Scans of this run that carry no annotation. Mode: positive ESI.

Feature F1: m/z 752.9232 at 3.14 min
strong (>30%): 653.362 588.304 453.246 344.182 340.162 215.139
medium (5-30%): 689.435 654.366 639.354 638.352 636.344 635.352 540.278 425.251 316.187 227.103 226.119 216.143

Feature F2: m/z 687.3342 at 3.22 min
strong (>30%): 685.368 229.155
medium (5-30%): 647.305 534.221 440.251 309.145 288.119 230.158 217.082 212.103 70.066
weak (<5%): 535.226 516.210 441.254 251.151 189.087 183.149 167.082

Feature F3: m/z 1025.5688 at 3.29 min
strong (>30%): 1025.569 828.433 827.432 781.462 583.326
medium (5-30%): 829.437 782.464 683.396 682.394 653.403 584.327 554.335 455.265 373.173 342.182 245.116
weak (<5%): 926.499 555.331

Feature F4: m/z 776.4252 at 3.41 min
strong (>30%): 583.324 245.113
medium (5-30%): 726.424 725.419 708.407 707.409 626.353 584.328 455.266 397.244 395.265 355.162 342.181 331.161 296.197 246.116 230.114 197.128

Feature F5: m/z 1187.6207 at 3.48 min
strong (>30%): 828.436 827.431 583.326
medium (5-30%): 1025.571 908.499 907.499 829.437 781.462 627.348 584.329 455.267 376.188 373.173 344.182 342.182 274.092 245.113 229.154

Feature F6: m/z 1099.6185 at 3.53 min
strong (>30%): 1099.622 724.405 480.283 383.229 365.217 360.192
medium (5-30%): 984.559 926.505 887.466 725.408 627.351 609.340 583.325 481.286 344.182 337.225 245.126 229.155

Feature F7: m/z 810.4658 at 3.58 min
strong (>30%): 360.192
medium (5-30%): 361.196 263.139
weak (<5%): 638.352 264.143 228.134 200.140

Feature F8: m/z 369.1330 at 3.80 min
strong (>30%): 177.054 145.028
medium (5-30%): 285.113 254.091 253.088 241.135 225.088 221.058 178.057 161.060 151.074 149.062 146.033 137.061 136.051 132.102 117.033 86.095

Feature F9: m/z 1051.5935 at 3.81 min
strong (>30%): 1051.595 583.321 344.181 245.113
medium (5-30%): 1032.612 828.428 827.430 638.341 584.335 455.265 383.227 360.189 355.160 345.186 342.181 244.127 230.114 229.153

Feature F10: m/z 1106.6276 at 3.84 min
strong (>30%): 926.497 583.323 344.181
medium (5-30%): 1033.611 1032.603 928.498 927.499 892.496 891.495 638.351 627.358 584.322 472.245 455.265 383.232 345.184 245.115 227.103

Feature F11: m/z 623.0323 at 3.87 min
strong (>30%): 623.032 558.018 540.007 477.991
medium (5-30%): 541.007 475.995 457.983 455.988 415.972 413.976 393.970 353.956 351.961 331.955 289.944 287.949 229.155
weak (<5%): 478.988

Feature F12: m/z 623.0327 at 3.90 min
strong (>30%): 623.032 540.006 477.989
medium (5-30%): 558.017 541.010 475.993 455.987 415.974 413.977 393.971 351.959 331.952 323.148
weak (<5%): 559.021 457.984 395.967 291.938 229.154

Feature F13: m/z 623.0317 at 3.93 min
strong (>30%): 623.032 558.017 540.007 477.990
medium (5-30%): 541.008 475.995 457.986 455.988 415.972 413.977 393.972 351.957 331.954 323.148
weak (<5%): 353.957 333.951 289.942

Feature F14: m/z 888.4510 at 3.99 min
strong (>30%): 383.229 229.155
medium (5-30%): 506.230 384.232 360.166 359.161 344.181 286.176 230.157 155.080
weak (<5%): 627.350 365.217 337.224 244.127 217.130 70.066

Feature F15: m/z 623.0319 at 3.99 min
strong (>30%): 623.031 558.016 540.007 477.989
medium (5-30%): 541.010 475.995 455.991 415.973 413.978 393.971 351.960 331.954 325.162
weak (<5%): 559.022 478.987 353.958 289.940

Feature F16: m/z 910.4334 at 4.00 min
strong (>30%): 910.433 229.154
medium (5-30%): 908.441 907.415 798.339 527.285 384.225 383.229 360.180 326.205 263.137 245.112 244.126 230.116 211.143 183.147 133.083 120.079

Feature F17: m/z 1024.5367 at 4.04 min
strong (>30%): 653.372 652.372 583.324 539.288 511.293 392.218 295.165 245.114
medium (5-30%): 781.437 780.430 584.327 540.291 455.264 393.224 373.172 355.163 314.186 296.167

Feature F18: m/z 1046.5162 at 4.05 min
strong (>30%): 1046.518
medium (5-30%): 781.439 653.375 584.329 583.320 540.292 245.114
weak (<5%): 828.437 654.380 652.369 541.298 539.281 512.296 392.222 383.230 344.179 296.173 295.164

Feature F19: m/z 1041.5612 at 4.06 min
strong (>30%): 653.372 652.371 583.323 539.285 392.222 295.165 245.113
medium (5-30%): 827.434 781.434 780.421 540.293 511.285 428.208 393.223 373.174 314.183 230.110 229.153

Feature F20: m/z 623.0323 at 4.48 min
strong (>30%): 623.033 558.018 540.006 477.990
medium (5-30%): 541.010 475.993 457.988 455.987 415.973 413.977 393.971 351.959 331.956 289.944
weak (<5%): 395.963 353.958 329.959 291.937

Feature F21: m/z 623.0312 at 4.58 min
strong (>30%): 623.032 558.018 540.005 477.989
medium (5-30%): 541.007 475.995 457.983 455.988 415.970 413.978 393.970 351.961 331.952 289.943
weak (<5%): 559.024 353.956 287.947

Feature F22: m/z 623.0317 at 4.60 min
strong (>30%): 623.033 558.019 540.007 477.990
medium (5-30%): 541.006 475.994 455.988 415.971 413.977 393.969 351.960 331.952
weak (<5%): 478.987 289.942

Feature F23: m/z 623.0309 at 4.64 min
strong (>30%): 623.031 558.017 540.005 477.988
medium (5-30%): 541.009 475.993 457.983 455.986 415.973 413.976 393.969 351.962 337.104 331.958
weak (<5%): 289.945 269.934

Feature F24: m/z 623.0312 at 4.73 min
strong (>30%): 623.032 558.017 540.007 477.989
medium (5-30%): 541.006 475.993 457.983 455.987 415.971 413.974 393.971 353.955 351.958 337.104 331.955 289.944
weak (<5%): 287.946

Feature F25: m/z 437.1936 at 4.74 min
strong (>30%): 437.195
medium (5-30%): 357.148 308.195 275.087 195.085 177.053 159.081 139.074 133.066 120.080
weak (<5%): 303.119

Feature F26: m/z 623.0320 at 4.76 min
strong (>30%): 623.032 540.006
medium (5-30%): 558.017 541.008 477.988 475.992 455.987 415.971 413.977 393.971 351.959 331.951 289.943
weak (<5%): 559.018 478.992 457.984 353.955 311.948

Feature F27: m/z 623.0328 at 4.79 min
strong (>30%): 623.033 540.006 477.988
medium (5-30%): 558.016 541.010 475.994 455.988 415.973 413.976 393.972 351.958 331.954
weak (<5%): 457.982 353.956 337.104 289.945

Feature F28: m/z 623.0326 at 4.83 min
strong (>30%): 623.033 558.016 540.006 477.989
medium (5-30%): 541.009 475.993 455.989 415.973 413.977 393.971 351.959 331.954 289.941
weak (<5%): 478.988 457.983 353.956 333.950

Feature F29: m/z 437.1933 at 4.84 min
strong (>30%): 437.193
medium (5-30%): 389.238 388.226 357.148 338.300 303.117 280.147 112.085 110.069
weak (<5%): 359.095 346.158 195.084 150.947 70.064

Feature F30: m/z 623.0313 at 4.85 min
strong (>30%): 623.031 540.007 477.990
medium (5-30%): 558.016 541.010 475.993 457.982 455.985 415.971 413.979 393.971 351.960 331.953 289.943
weak (<5%): 373.962

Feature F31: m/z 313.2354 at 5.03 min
strong (>30%): 313.235
medium (5-30%): 179.020 149.057 120.081 106.085
weak (<5%): 145.062 137.098 88.073 70.066

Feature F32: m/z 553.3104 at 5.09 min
strong (>30%): 364.174 363.173 307.109 251.049
medium (5-30%): 475.295 473.348 420.246 419.233 371.160 308.112 252.049 245.116 233.076 136.074 86.094
weak (<5%): 474.360 407.194 357.143

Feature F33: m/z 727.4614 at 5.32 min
strong (>30%): 727.461
weak (<5%): 724.256 515.230 514.287 429.209 385.206 223.092 132.103

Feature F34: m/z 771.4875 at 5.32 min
strong (>30%): 771.487
weak (<5%): 522.273 383.188 363.176 233.122 203.102 133.086

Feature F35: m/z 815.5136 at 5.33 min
strong (>30%): 815.514
weak (<5%): 727.459 176.068 133.086 107.968

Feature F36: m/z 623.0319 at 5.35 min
strong (>30%): 623.031 558.016 540.005 477.990
medium (5-30%): 541.009 475.995 455.986 415.971 413.977 393.970 353.956 351.959 331.953 289.942
weak (<5%): 478.984 457.981 290.930 287.945

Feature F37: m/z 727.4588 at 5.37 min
strong (>30%): 727.462
weak (<5%): 514.277 133.087 107.966

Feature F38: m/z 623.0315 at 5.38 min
strong (>30%): 623.033 558.015 540.006 477.989
medium (5-30%): 541.010 475.996 457.982 455.986 415.973 413.975 393.969 353.955 351.959 331.952 290.929
weak (<5%): 373.965 289.945

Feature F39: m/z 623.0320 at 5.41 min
strong (>30%): 623.033 558.016 540.006 477.989
medium (5-30%): 541.006 475.993 457.984 455.988 415.971 413.976 393.970 373.963 353.956 351.962 331.955
weak (<5%): 333.954 291.937 289.944

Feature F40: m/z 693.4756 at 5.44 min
strong (>30%): 693.476
medium (5-30%): 622.022
weak (<5%): 428.212 427.210 297.240

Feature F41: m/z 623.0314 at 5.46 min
strong (>30%): 623.033 558.015 540.006 477.990
medium (5-30%): 541.006 475.991 457.983 455.987 415.972 413.977 393.970 351.962 331.956 289.943
weak (<5%): 333.945 287.947

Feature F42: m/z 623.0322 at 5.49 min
strong (>30%): 623.033 558.016 540.006 477.990
medium (5-30%): 541.005 475.993 457.980 455.988 415.973 413.976 393.970 353.953 351.959 331.952
weak (<5%): 311.952

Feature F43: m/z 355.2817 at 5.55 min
strong (>30%): 355.282
medium (5-30%): 353.160
weak (<5%): 344.180 343.170 195.081

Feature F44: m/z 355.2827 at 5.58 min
strong (>30%): 355.283 353.156
medium (5-30%): 273.138 195.087

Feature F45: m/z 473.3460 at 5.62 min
strong (>30%): 473.345
medium (5-30%): 363.173 307.110 251.044
weak (<5%): 386.172 364.176 308.110 252.050 147.119 129.101 86.098

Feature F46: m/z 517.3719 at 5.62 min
strong (>30%): 517.371
weak (<5%): 515.267 233.077 107.966

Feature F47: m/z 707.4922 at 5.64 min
strong (>30%): 707.492
weak (<5%): 519.258 263.048 192.945 177.110 176.064 107.966

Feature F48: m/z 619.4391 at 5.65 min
strong (>30%): 619.440 540.005
medium (5-30%): 558.017 477.990 475.995 455.990 415.974 413.977 393.972
weak (<5%): 559.016 541.012 457.983 353.955 351.960 331.954 289.945 125.991 107.967

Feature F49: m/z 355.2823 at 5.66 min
strong (>30%): 355.282 353.157
medium (5-30%): 353.104

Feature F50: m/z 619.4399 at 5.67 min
strong (>30%): 619.440 540.006
medium (5-30%): 558.017 477.989 475.994 455.988 393.969
weak (<5%): 541.010 457.984 415.974 413.977 395.974 353.954 351.961 331.954 289.945 287.946 269.936

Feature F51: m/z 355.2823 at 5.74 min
strong (>30%): 355.283
medium (5-30%): 353.158
weak (<5%): 338.338 209.074

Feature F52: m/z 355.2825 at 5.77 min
strong (>30%): 355.283
medium (5-30%): 353.157
weak (<5%): 139.076 91.057

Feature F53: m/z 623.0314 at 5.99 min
strong (>30%): 623.033 558.018 540.006 477.989
medium (5-30%): 541.008 475.994 457.982 455.988 415.972 413.976 393.970 353.956 351.963 331.953 289.943
weak (<5%): 478.992 395.965 125.991

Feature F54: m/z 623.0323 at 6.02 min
strong (>30%): 623.032 540.006
medium (5-30%): 558.016 541.008 477.988 475.993 457.980 455.985 415.969 413.977 393.969 351.963 331.953 289.944
weak (<5%): 478.987 287.948

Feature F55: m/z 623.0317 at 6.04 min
strong (>30%): 623.033 558.018 540.005 477.990
medium (5-30%): 541.013 475.992 457.983 455.989 415.971 413.977 395.967 393.972 353.957 351.960 331.955 289.943
weak (<5%): 559.017 291.938

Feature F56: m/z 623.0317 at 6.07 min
strong (>30%): 623.032 558.017 540.006 477.990
medium (5-30%): 541.009 475.994 457.984 455.989 415.971 413.977 393.970 373.965 351.963 331.952 289.945
weak (<5%): 411.983 353.953 291.938

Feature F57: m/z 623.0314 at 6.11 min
strong (>30%): 623.031 558.017 540.006 477.990
medium (5-30%): 541.009 475.995 457.984 455.987 415.971 413.979 395.967 393.972 351.960 331.956 289.946
weak (<5%): 478.993 353.955 290.927

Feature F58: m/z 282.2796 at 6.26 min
strong (>30%): 282.283 114.088 107.083 102.092 100.075 97.100 97.064 83.084 81.071 71.981

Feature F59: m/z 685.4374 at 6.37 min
strong (>30%): 685.438
medium (5-30%): 622.028 519.250 243.132 230.112 107.966
weak (<5%): 507.245 481.211

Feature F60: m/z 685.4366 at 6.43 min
strong (>30%): 685.433
medium (5-30%): 622.021 519.256 371.156 184.886
weak (<5%): 281.988

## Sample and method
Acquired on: impact HD
Preparation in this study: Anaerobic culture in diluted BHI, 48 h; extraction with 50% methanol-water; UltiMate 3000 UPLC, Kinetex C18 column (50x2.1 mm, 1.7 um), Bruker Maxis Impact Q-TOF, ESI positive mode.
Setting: anaerobic
Medium: diluted BHI
Treatment: reference chemical compound mix
Time: 48 h
Run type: medium control
Material: culture medium
Extract: methanol-water (1:1)
Dataset: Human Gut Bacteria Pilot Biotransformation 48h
